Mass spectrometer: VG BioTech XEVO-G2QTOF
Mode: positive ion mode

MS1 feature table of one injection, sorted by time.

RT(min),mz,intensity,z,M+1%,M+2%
12.05,705.507,4.3e2,1,70,-
12.05,706.494,2.9e2,-,-,-
12.05,772.615,2.8e2,-,-,-
12.05,596.502,2.7e2,-,-,-
12.05,353.198,2.1e2,-,-,-
12.05,504.314,2.0e2,-,-,-
12.05,247.120,1.4e2,-,-,-
12.08,925.633,6.0e2,-,-,-
12.08,350.181,1.9e2,-,-,-
12.08,240.156,1.6e2,-,-,-
12.09,529.381,4.7e2,1,35,-
12.09,124.086,4.5e2,-,-,-
12.09,365.172,3.5e2,-,-,-
12.09,526.323,2.6e2,-,-,-
12.09,381.164,2.1e2,-,-,-
12.09,662.485,1.5e2,-,-,-
12.09,86.081,1.4e2,-,-,-
12.10,485.361,4.0e2,-,-,-
12.10,441.332,3.1e2,-,-,-
12.10,235.181,2.0e2,-,-,-
12.10,338.331,1.7e2,-,-,-
12.10,663.463,1.6e2,-,-,-
12.10,391.281,1.6e2,-,-,-
12.10,527.220,1.4e2,-,-,-
12.10,882.580,1.4e2,1,78,-
12.11,367.188,5.6e2,-,-,-
12.11,750.513,2.7e2,-,-,-
12.11,413.175,2.1e2,-,-,-
12.11,202.182,2.0e2,-,-,-
12.11,207.155,1.5e2,-,-,-
12.12,750.535,2.9e2,-,-,-
12.12,529.397,2.0e2,-,-,-
12.12,552.485,1.4e2,-,-,-
12.12,749.534,3.3e2,-,-,-
12.12,427.369,2.8e2,1,21,-
12.12,207.160,2.6e2,-,-,-
12.12,111.091,1.8e2,-,-,-
12.12,472.428,1.4e2,-,-,-
12.13,427.386,4.7e2,-,-,-
12.13,466.339,4.5e2,-,-,-
